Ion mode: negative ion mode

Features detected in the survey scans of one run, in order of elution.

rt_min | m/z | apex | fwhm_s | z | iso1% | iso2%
4.52 | 532.986 | 1.8e1 | 4 | - | - | -
4.52 | 224.000 | 5.1e0 | 3 | - | - | -
4.52 | 223.088 | 1.2e1 | 3 | - | - | -
4.53 | 518.035 | 1.0e1 | 3 | - | - | -
4.53 | 145.930 | 5.1e0 | 3 | - | - | -
4.54 | 100.934 | 7.1e0 | 6 | - | - | -
4.56 | 492.093 | 1.1e1 | 5 | - | - | -
4.56 | 118.994 | 9.1e0 | 6 | - | - | -
4.56 | 696.056 | 4.1e0 | 6 | - | - | -
4.57 | 520.074 | 2.8e1 | 3 | - | - | -
4.57 | 686.236 | 1.9e1 | 3 | - | - | -
4.58 | 116.929 | 4.1e1 | 17 | - | - | -
4.59 | 414.088 | 1.6e1 | 4 | - | - | -
4.59 | 686.085 | 5.1e0 | 4 | - | - | -
4.60 | 580.159 | 2.9e1 | 4 | - | - | -
4.60 | 729.211 | 8.1e0 | 4 | - | - | -
4.60 | 618.065 | 5.1e0 | 5 | - | - | -
4.60 | 101.018 | 4.1e0 | 6 | - | - | -
4.61 | 795.229 | 3.9e1 | 2 | - | - | -
4.61 | 666.034 | 2.4e1 | 3 | - | - | -
4.62 | 645.137 | 2.0e1 | 3 | - | - | -
4.62 | 633.250 | 1.1e1 | 3 | - | - | -
4.62 | 372.047 | 1.0e1 | 4 | - | - | -
4.62 | 145.931 | 8.1e0 | 5 | - | - | -
4.63 | 796.244 | 1.4e1 | 4 | - | - | -
4.63 | 593.150 | 8.1e0 | 6 | - | - | -
4.64 | 206.975 | 1.4e1 | 6 | - | - | -
4.64 | 115.920 | 1.1e1 | 5 | - | - | -
4.64 | 223.062 | 8.1e0 | 5 | - | - | -
4.65 | 908.300 | 1.1e1 | 3 | - | - | -
4.65 | 218.873 | 5.8e0 | 5 | - | - | -
4.66 | 976.365 | 1.4e1 | 4 | - | - | -
4.67 | 103.918 | 1.2e1 | 11 | - | - | -
4.67 | 237.049 | 7.8e0 | 3 | - | - | -
4.67 | 989.291 | 4.1e0 | 2 | - | - | -
4.70 | 127.868 | 5.1e0 | 3 | - | - | -
4.71 | 112.986 | 7.1e0 | 6 | - | - | -
4.72 | 115.919 | 1.3e1 | 5 | - | - | -
4.73 | 102.949 | 1.9e1 | 7 | - | - | -
4.73 | 805.245 | 1.1e1 | 4 | - | - | -
4.73 | 772.247 | 1.0e1 | 4 | - | - | -
4.74 | 454.018 | 3.6e1 | 3 | - | - | -
4.74 | 100.935 | 8.6e0 | 3 | - | - | -
4.74 | 306.074 | 8.1e0 | 5 | - | - | -
4.74 | 101.025 | 5.1e0 | 3 | - | - | -
4.74 | 837.186 | 4.9e0 | 4 | - | - | -
4.74 | 548.173 | 1.1e1 | 4 | - | - | -
4.78 | 112.982 | 8.1e0 | 5 | - | - | -
4.79 | 585.195 | 2.5e1 | 6 | - | - | -
4.79 | 855.323 | 2.5e1 | 5 | - | - | -
4.79 | 856.340 | 1.2e1 | 5 | - | - | -
4.79 | 103.924 | 1.0e1 | 5 | - | - | -
4.79 | 115.924 | 8.3e0 | 7 | - | - | -
4.80 | 693.017 | 1.5e1 | 3 | - | - | -
4.80 | 485.038 | 6.1e0 | 4 | - | - | -
4.80 | 455.095 | 6.1e0 | 4 | - | - | -
4.81 | 604.049 | 3.6e1 | 2 | - | - | -
4.81 | 345.115 | 2.0e1 | 3 | - | - | -
4.81 | 564.069 | 1.2e1 | 4 | - | - | -
4.81 | 823.269 | 9.1e0 | 4 | - | - | -
4.81 | 178.843 | 5.1e0 | 4 | - | - | -
4.81 | 128.928 | 4.1e0 | 3 | - | - | -
4.82 | 102.950 | 2.0e1 | 6 | - | - | -
4.82 | 104.924 | 3.0e0 | 3 | - | - | -
4.83 | 575.099 | 8.1e0 | 5 | - | - | -
4.84 | 183.015 | 1.5e1 | 22 | - | - | -
4.85 | 117.932 | 7.7e0 | 4 | - | - | -
4.85 | 806.150 | 5.5e0 | 4 | - | - | -
4.85 | 346.125 | 5.1e0 | 5 | - | - | -
4.85 | 805.241 | 5.1e0 | 4 | - | - | -
4.86 | 460.056 | 1.0e1 | 2 | - | - | -
4.87 | 390.124 | 1.7e1 | 3 | - | - | -
4.87 | 115.921 | 1.5e1 | 6 | - | - | -
4.88 | 199.103 | 2.5e1 | 4 | - | - | -
4.89 | 848.989 | 2.9e1 | 4 | - | - | -
4.89 | 1068.149 | 1.6e1 | 4 | - | - | -
4.90 | 1466.117 | 3.2e1 | 4 | - | - | -
4.90 | 1094.126 | 2.2e1 | 4 | - | - | -
4.90 | 480.000 | 2.2e1 | 4 | - | - | -
4.90 | 1128.069 | 2.2e1 | 4 | - | - | -
4.90 | 750.052 | 2.2e1 | 4 | - | - | -
4.90 | 807.026 | 1.6e1 | 4 | - | - | -
4.90 | 549.137 | 1.5e1 | 3 | - | - | -
4.90 | 206.101 | 1.4e1 | 4 | - | - | -
4.90 | 151.040 | 2.8e1 | 4 | - | - | -
4.90 | 780.049 | 2.3e1 | 4 | - | - | -
4.90 | 1097.110 | 2.1e1 | 4 | - | - | -
4.90 | 1043.155 | 2.0e1 | 3 | - | - | -
4.90 | 851.289 | 1.6e1 | 7 | - | - | -
4.91 | 134.021 | 3.5e1 | 4 | - | - | -
4.91 | 823.291 | 3.1e1 | 4 | 1 | 55 | -
4.91 | 342.112 | 3.0e1 | 7 | - | - | -
4.91 | 699.111 | 2.3e1 | 9 | - | - | -
4.91 | 808.314 | 1.9e1 | 4 | - | - | -
4.91 | 437.988 | 1.8e1 | 6 | - | - | -
4.91 | 771.015 | 1.7e1 | 4 | - | - | -
4.91 | 152.050 | 1.7e1 | 3 | - | - | -
4.91 | 121.028 | 1.4e1 | 8 | - | - | -
4.91 | 721.087 | 1.3e1 | 4 | - | - | -
4.91 | 210.043 | 1.0e1 | 4 | - | - | -
4.92 | 716.045 | 2.5e1 | 3 | - | - | -
4.92 | 453.992 | 1.1e1 | 5 | - | - | -
4.93 | 485.979 | 2.2e1 | 4 | - | - | -
4.93 | 489.958 | 1.7e1 | 7 | - | - | -
4.93 | 760.038 | 1.0e1 | 4 | - | - | -
4.96 | 351.158 | 3.9e1 | 6 | - | - | -
4.96 | 577.149 | 4.1e1 | 3 | - | - | -
4.97 | 802.999 | 2.6e1 | 5 | - | - | -
4.97 | 741.045 | 1.9e1 | 5 | - | - | -
4.97 | 697.134 | 7.5e0 | 3 | - | - | -
4.98 | 231.933 | 3.5e1 | 4 | - | - | -
4.98 | 695.139 | 3.1e1 | 4 | - | - | -
4.98 | 180.075 | 2.6e1 | 3 | - | - | -
4.98 | 433.127 | 1.9e1 | 4 | - | - | -
4.98 | 831.025 | 1.3e1 | 7 | - | - | -
4.98 | 379.030 | 1.2e1 | 2 | - | - | -
4.98 | 221.900 | 1.1e1 | 2 | - | - | -
4.98 | 688.082 | 1.1e1 | 3 | - | - | -
4.99 | 187.941 | 3.9e1 | 4 | - | - | -
4.99 | 143.952 | 3.2e1 | 4 | - | - | -
4.99 | 1125.062 | 2.5e1 | 4 | - | - | -
4.99 | 563.139 | 1.7e1 | 5 | - | - | -
4.99 | 554.924 | 1.3e1 | 4 | - | - | -
4.99 | 825.287 | 1.2e1 | 5 | - | - | -
4.99 | 499.902 | 8.1e0 | 2 | - | - | -
5.00 | 764.046 | 1.7e1 | 3 | - | - | -
5.00 | 961.288 | 6.4e0 | 4 | - | - | -
5.01 | 887.047 | 3.3e1 | 4 | - | - | -
5.01 | 525.013 | 1.8e1 | 3 | - | - | -
5.01 | 549.187 | 1.3e1 | 4 | - | - | -
5.01 | 888.090 | 1.1e1 | 4 | - | - | -
5.01 | 740.047 | 9.8e0 | 7 | - | - | -
5.04 | 389.123 | 3.9e1 | 6 | - | - | -
5.06 | 618.102 | 2.9e1 | 4 | - | - | -
5.06 | 809.302 | 9.1e0 | 5 | - | - | -
5.07 | 206.974 | 1.2e1 | 4 | - | - | -
5.07 | 164.050 | 2.6e1 | 3 | - | - | -
5.07 | 505.139 | 1.6e1 | 5 | - | - | -
5.07 | 559.042 | 3.0e0 | 4 | - | - | -
5.08 | 520.193 | 2.1e1 | 4 | - | - | -
5.09 | 791.261 | 1.0e1 | 5 | - | - | -
5.09 | 100.929 | 8.1e0 | 6 | - | - | -
5.09 | 731.235 | 6.1e0 | 3 | - | - | -
5.10 | 390.131 | 1.5e1 | 4 | - | - | -
5.10 | 701.105 | 1.2e1 | 5 | - | - | -
5.11 | 753.235 | 1.3e1 | 5 | - | - | -
5.11 | 855.311 | 9.1e0 | 4 | - | - | -
5.12 | 515.022 | 5.1e0 | 3 | - | - | -
5.12 | 445.114 | 1.3e1 | 7 | - | - | -
5.12 | 562.101 | 7.1e0 | 4 | - | - | -
5.12 | 533.094 | 7.1e0 | 4 | - | - | -
5.12 | 145.937 | 4.1e0 | 7 | - | - | -
5.13 | 610.092 | 1.0e1 | 4 | - | - | -
5.14 | 401.121 | 2.2e1 | 4 | - | - | -
5.14 | 118.992 | 6.1e0 | 6 | - | - | -
5.14 | 121.026 | 4.1e0 | 3 | - | - | -
5.15 | 189.029 | 8.1e0 | 7 | - | - | -
5.15 | 658.101 | 7.1e0 | 3 | - | - | -
5.15 | 223.144 | 6.1e0 | 6 | - | - | -
5.16 | 653.207 | 5.4e0 | 3 | - | - | -
5.17 | 257.131 | 3.2e1 | 4 | - | - | -
5.17 | 535.306 | 2.3e1 | 5 | - | - | -
5.17 | 115.922 | 1.5e1 | 5 | - | - | -
5.17 | 164.045 | 1.0e1 | 5 | - | - | -
5.18 | 112.984 | 5.1e0 | 4 | - | - | -
5.18 | 306.080 | 5.1e0 | 5 | - | - | -
5.19 | 117.929 | 1.0e1 | 11 | - | - | -
5.19 | 519.316 | 4.1e0 | 3 | - | - | -
5.20 | 533.160 | 2.2e1 | 4 | - | - | -
5.20 | 341.093 | 1.5e1 | 2 | - | - | -
5.21 | 730.057 | 2.0e1 | 6 | - | - | -
5.23 | 494.063 | 1.8e1 | 5 | - | - | -
5.23 | 103.921 | 1.2e1 | 8 | - | - | -
5.23 | 791.278 | 1.1e1 | 3 | - | - | -
5.23 | 445.117 | 7.1e0 | 3 | - | - | -
5.23 | 125.875 | 6.1e0 | 5 | - | - | -
5.24 | 223.063 | 3.3e1 | 2 | - | - | -
5.24 | 121.030 | 2.3e1 | 5 | - | - | -
5.24 | 134.987 | 1.3e1 | 7 | - | - | -
5.24 | 483.993 | 7.1e0 | 3 | - | - | -
5.25 | 797.313 | 4.1e0 | 4 | - | - | -
5.27 | 207.029 | 1.5e1 | 4 | - | - | -
5.27 | 551.015 | 1.2e1 | 4 | - | - | -
5.28 | 532.061 | 3.5e1 | 5 | - | - | -
5.28 | 963.143 | 3.1e1 | 4 | - | - | -
5.28 | 115.922 | 2.4e1 | 3 | - | - | -
5.28 | 385.153 | 2.2e1 | 5 | - | - | -
5.28 | 550.055 | 1.2e1 | 3 | - | - | -
5.28 | 119.050 | 1.1e1 | 3 | - | - | -
5.28 | 430.075 | 1.1e1 | 3 | - | - | -
5.29 | 559.014 | 2.5e1 | 4 | - | - | -
5.29 | 520.014 | 2.1e1 | 4 | - | - | -
5.29 | 753.225 | 2.1e1 | 3 | - | - | -
5.29 | 152.895 | 2.1e1 | 4 | - | - | -
5.29 | 746.302 | 1.3e1 | 5 | - | - | -
5.29 | 793.312 | 1.1e1 | 4 | - | - | -
5.29 | 926.196 | 3.3e1 | 3 | - | - | -
5.29 | 941.196 | 2.3e1 | 4 | 1 | 65 | -
5.29 | 578.012 | 1.6e1 | 6 | - | - | -
5.30 | 518.012 | 2.8e1 | 4 | - | - | -
5.30 | 536.007 | 9.1e0 | 3 | - | - | -
5.31 | 414.095 | 3.1e1 | 5 | - | - | -
5.31 | 226.881 | 1.8e1 | 5 | - | - | -
5.32 | 745.309 | 3.3e1 | 6 | - | - | -
5.32 | 352.139 | 9.1e0 | 3 | - | - | -
5.32 | 547.189 | 5.7e0 | 4 | - | - | -
5.33 | 117.929 | 8.9e0 | 4 | - | - | -
5.33 | 634.071 | 8.4e0 | 4 | - | - | -
5.33 | 505.254 | 5.1e0 | 4 | - | - | -
5.34 | 797.278 | 1.9e1 | 3 | - | - | -
5.35 | 183.015 | 1.2e1 | 8 | - | - | -
5.35 | 891.270 | 1.0e1 | 3 | - | - | -
5.35 | 222.050 | 9.1e0 | 3 | - | - | -
5.36 | 678.139 | 2.0e1 | 10 | - | - | -
5.36 | 164.048 | 6.1e0 | 6 | - | - | -
5.36 | 706.254 | 3.0e0 | 4 | - | - | -
5.37 | 795.274 | 1.1e1 | 2 | - | - | -
5.40 | 112.984 | 1.2e1 | 3 | - | - | -
5.40 | 649.256 | 4.6e0 | 5 | - | - | -
5.40 | 731.045 | 6.1e0 | 4 | - | - | -
5.41 | 179.109 | 2.1e1 | 7 | - | - | -
5.41 | 777.327 | 5.1e0 | 4 | - | - | -
5.41 | 621.344 | 3.0e0 | 5 | - | - | -
5.42 | 793.234 | 5.1e0 | 3 | - | - | -
5.42 | 729.211 | 4.1e0 | 3 | - | - | -
5.43 | 223.060 | 3.6e1 | 7 | - | - | -
5.43 | 695.092 | 1.1e1 | 5 | - | - | -
5.43 | 100.934 | 1.1e1 | 6 | - | - | -
5.43 | 417.166 | 8.1e0 | 2 | - | - | -
5.43 | 815.261 | 7.1e0 | 4 | - | - | -
5.43 | 955.327 | 5.1e0 | 5 | - | - | -
5.43 | 105.934 | 4.1e0 | 6 | - | - | -
5.43 | 852.280 | 3.0e0 | 5 | - | - | -
5.44 | 469.190 | 1.5e1 | 3 | - | - | -
5.44 | 117.929 | 1.1e1 | 11 | - | - | -
5.44 | 115.001 | 5.1e0 | 6 | - | - | -
5.44 | 218.869 | 5.1e0 | 6 | - | - | -
5.45 | 737.103 | 3.4e1 | 4 | - | - | -
5.45 | 681.376 | 3.1e1 | 4 | - | - | -
5.45 | 367.104 | 1.6e1 | 4 | - | - | -
5.45 | 205.049 | 3.0e0 | 5 | - | - | -
5.45 | 679.128 | 1.6e1 | 7 | - | - | -
5.45 | 103.920 | 1.3e1 | 6 | - | - | -
5.45 | 307.078 | 6.1e0 | 4 | - | - | -
5.46 | 535.310 | 2.1e1 | 7 | - | - | -
5.47 | 115.923 | 1.8e1 | 5 | - | - | -
5.47 | 682.365 | 1.1e1 | 3 | - | - | -
5.47 | 125.876 | 7.1e0 | 5 | - | - | -
5.47 | 771.233 | 4.1e0 | 4 | - | - | -
5.49 | 759.249 | 2.1e1 | 5 | - | - | -
5.49 | 387.144 | 2.0e1 | 5 | - | - | -
5.50 | 118.939 | 4.1e0 | 6 | - | - | -
5.52 | 206.976 | 1.6e1 | 6 | - | - | -
5.52 | 693.076 | 6.2e0 | 3 | - | - | -
5.52 | 751.218 | 5.1e0 | 5 | - | - | -
5.52 | 147.899 | 3.0e0 | 4 | - | - | -
5.53 | 502.158 | 9.1e0 | 4 | - | - | -
5.55 | 757.226 | 2.1e1 | 4 | - | - | -
5.55 | 224.062 | 4.1e0 | 5 | - | - | -
5.56 | 691.104 | 1.2e1 | 4 | - | - | -
5.56 | 536.313 | 1.2e1 | 3 | - | - | -
5.56 | 122.060 | 8.1e0 | 5 | - | - | -
5.56 | 695.092 | 5.1e0 | 5 | - | - | -
5.56 | 543.165 | 1.7e1 | 4 | - | - | -
5.56 | 678.127 | 1.6e1 | 8 | - | - | -
5.56 | 100.933 | 1.2e1 | 5 | - | - | -
5.57 | 133.016 | 1.6e1 | 6 | - | - | -
5.57 | 162.987 | 1.0e1 | 5 | - | - | -
5.57 | 178.981 | 9.8e0 | 6 | - | - | -
5.57 | 218.869 | 9.1e0 | 3 | - | - | -
5.58 | 761.267 | 7.1e0 | 3 | - | - | -
5.59 | 490.088 | 2.5e1 | 3 | - | - | -
5.59 | 301.118 | 8.1e0 | 5 | - | - | -
5.59 | 623.206 | 8.1e0 | 5 | - | - | -
5.59 | 134.897 | 4.1e0 | 4 | - | - | -
5.60 | 145.933 | 9.7e0 | 12 | - | - | -
5.60 | 759.218 | 8.0e0 | 5 | - | - | -
5.61 | 125.905 | 4.1e0 | 7 | - | - | -
5.62 | 593.148 | 9.1e0 | 5 | - | - | -
5.63 | 677.152 | 2.9e1 | 4 | - | - | -
5.64 | 523.353 | 2.0e1 | 4 | - | - | -
5.65 | 225.114 | 3.9e1 | 4 | - | - | -
5.65 | 827.251 | 6.1e0 | 4 | - | - | -
5.65 | 519.331 | 6.1e0 | 4 | - | - | -
5.66 | 822.322 | 8.1e0 | 5 | - | - | -
5.67 | 183.014 | 1.7e1 | 9 | - | - | -
5.67 | 127.872 | 6.1e0 | 4 | - | - | -
5.67 | 144.921 | 4.1e0 | 5 | - | - | -
5.67 | 835.344 | 2.1e1 | 6 | - | - | -
5.68 | 745.260 | 1.5e1 | 2 | - | - | -
5.69 | 178.975 | 1.1e1 | 5 | - | - | -
5.70 | 677.128 | 3.1e1 | 4 | - | - | -
5.70 | 181.121 | 1.6e1 | 4 | - | - | -
5.70 | 180.899 | 7.7e0 | 3 | - | - | -
5.71 | 575.145 | 1.6e1 | 4 | - | - | -
5.71 | 146.937 | 1.4e1 | 17 | - | - | -
5.71 | 522.324 | 5.1e0 | 4 | - | - | -
5.72 | 521.328 | 3.0e1 | 6 | - | - | -
5.72 | 206.968 | 1.6e1 | 3 | - | - | -
5.72 | 544.165 | 1.5e1 | 4 | - | - | -
5.72 | 223.107 | 1.0e1 | 4 | - | - | -
5.72 | 115.004 | 3.0e0 | 5 | - | - | -
5.73 | 825.333 | 5.1e0 | 5 | - | - | -
5.73 | 829.259 | 3.0e0 | 5 | - | - | -
5.73 | 112.982 | 7.3e0 | 10 | - | - | -
5.73 | 101.943 | 5.9e0 | 4 | - | - | -
5.74 | 663.262 | 3.6e1 | 3 | - | - | -
5.74 | 179.105 | 1.3e1 | 4 | - | - | -
5.74 | 117.933 | 8.1e0 | 5 | - | - | -
5.74 | 867.327 | 8.1e0 | 4 | - | - | -
5.74 | 127.874 | 7.1e0 | 4 | - | - | -
5.76 | 519.309 | 1.1e1 | 6 | - | - | -
5.76 | 103.925 | 9.1e0 | 5 | - | - | -
5.77 | 554.103 | 2.0e1 | 5 | - | - | -
5.77 | 183.012 | 1.6e1 | 4 | - | - | -
5.77 | 837.305 | 1.4e1 | 3 | - | - | -
5.77 | 134.984 | 1.2e1 | 4 | - | - | -
5.77 | 692.091 | 9.1e0 | 5 | - | - | -
5.78 | 823.291 | 6.3e0 | 5 | - | - | -
5.78 | 807.288 | 3.1e1 | 5 | - | - | -
5.78 | 134.990 | 1.2e1 | 5 | - | - | -
5.78 | 730.058 | 1.0e1 | 6 | - | - | -
5.78 | 173.873 | 8.1e0 | 3 | - | - | -
5.79 | 691.286 | 5.0e0 | 6 | - | - | -
5.80 | 852.349 | 8.1e0 | 4 | - | - | -
5.81 | 162.982 | 1.3e1 | 7 | - | - | -
5.82 | 117.930 | 1.3e1 | 7 | - | - | -
5.84 | 206.971 | 1.7e1 | 8 | - | - | -
5.84 | 183.017 | 1.5e1 | 3 | - | - | -
5.84 | 663.292 | 9.1e0 | 4 | - | - | -
5.84 | 757.254 | 7.1e0 | 5 | - | - | -
5.84 | 833.237 | 3.9e0 | 5 | - | - | -
5.84 | 853.343 | 7.1e0 | 6 | - | - | -
5.84 | 819.297 | 6.1e0 | 5 | - | - | -
5.85 | 522.343 | 1.6e1 | 7 | - | - | -
5.85 | 146.936 | 1.3e1 | 3 | - | - | -
5.86 | 125.874 | 1.2e1 | 4 | - | - | -
5.86 | 174.870 | 7.1e0 | 3 | - | - | -
5.87 | 546.095 | 9.1e0 | 5 | - | - | -
5.87 | 780.286 | 5.1e0 | 6 | - | - | -
5.89 | 520.325 | 1.4e1 | 4 | - | - | -
5.89 | 134.985 | 1.3e1 | 5 | - | - | -
5.91 | 127.872 | 9.1e0 | 7 | - | - | -
5.91 | 561.322 | 6.1e0 | 4 | - | - | -
5.93 | 837.325 | 1.9e1 | 5 | - | - | -
5.94 | 134.892 | 6.1e0 | 2 | - | - | -
5.95 | 427.171 | 1.1e1 | 3 | - | - | -
5.95 | 178.976 | 8.5e0 | 3 | - | - | -
5.98 | 571.026 | 3.8e1 | 7 | - | - | -
5.98 | 1312.458 | 2.8e1 | 5 | - | - | -
5.98 | 572.049 | 2.3e1 | 5 | - | - | -
5.98 | 592.159 | 1.8e1 | 4 | - | - | -
5.98 | 533.017 | 1.4e1 | 6 | - | - | -
5.99 | 1011.143 | 4.1e1 | 5 | - | - | -
5.99 | 474.088 | 3.3e1 | 6 | - | - | -
5.99 | 573.038 | 3.3e1 | 3 | - | - | -
5.99 | 626.988 | 2.3e1 | 8 | 1 | 60 | -
5.99 | 100.931 | 1.3e1 | 5 | - | - | -
6.00 | 1000.272 | 3.7e1 | 4 | - | - | -
6.00 | 518.079 | 3.5e1 | 6 | - | - | -
6.00 | 994.201 | 1.7e1 | 4 | - | - | -
6.00 | 462.095 | 1.4e1 | 4 | - | - | -
6.00 | 1016.312 | 5.8e0 | 4 | - | - | -
6.00 | 557.059 | 3.9e1 | 3 | - | - | -
6.00 | 152.896 | 3.3e1 | 5 | - | - | -
6.00 | 600.973 | 2.6e1 | 3 | - | - | -
6.00 | 226.880 | 2.6e1 | 5 | - | - | -
6.00 | 560.071 | 2.5e1 | 7 | - | - | -
6.00 | 179.881 | 1.6e1 | 5 | - | - | -
6.00 | 628.970 | 1.5e1 | 5 | - | - | -
6.00 | 722.947 | 1.3e1 | 5 | - | - | -
6.00 | 210.903 | 1.2e1 | 4 | - | - | -
6.00 | 1094.357 | 8.1e0 | 3 | - | - | -
6.01 | 978.195 | 4.1e1 | 6 | - | - | -
6.01 | 248.844 | 3.8e1 | 5 | - | - | -
6.01 | 691.948 | 3.1e1 | 6 | - | - | -
6.01 | 1012.140 | 1.9e1 | 4 | - | - | -
6.01 | 702.998 | 1.1e1 | 4 | - | - | -
6.01 | 284.885 | 1.1e1 | 3 | - | - | -
6.01 | 631.959 | 9.8e0 | 3 | - | - | -
6.02 | 548.040 | 3.2e1 | 5 | - | - | -
6.02 | 662.972 | 1.5e1 | 4 | - | - | -
6.02 | 1452.344 | 5.1e0 | 4 | - | - | -
6.03 | 970.215 | 2.6e1 | 4 | - | - | -
6.03 | 449.070 | 2.2e1 | 5 | - | - | -
6.03 | 643.014 | 1.9e1 | 6 | - | - | -
6.03 | 1017.143 | 1.7e1 | 5 | - | - | -
6.03 | 587.041 | 1.6e1 | 5 | - | - | -
6.03 | 611.981 | 1.6e1 | 4 | - | - | -
6.03 | 593.038 | 1.5e1 | 4 | - | - | -
6.03 | 445.845 | 9.1e0 | 3 | - | - | -
6.04 | 137.011 | 3.8e1 | 9 | - | - | -
6.04 | 573.259 | 6.1e0 | 7 | - | - | -
6.05 | 341.104 | 2.9e1 | 6 | - | - | -
6.05 | 600.983 | 1.8e1 | 2 | - | - | -
6.05 | 765.369 | 1.2e1 | 3 | - | - | -
6.06 | 430.117 | 4.0e1 | 4 | - | - | -
6.06 | 115.920 | 2.6e1 | 13 | - | - | -
6.06 | 592.179 | 2.4e1 | 5 | - | - | -
6.06 | 103.920 | 1.0e1 | 5 | - | - | -
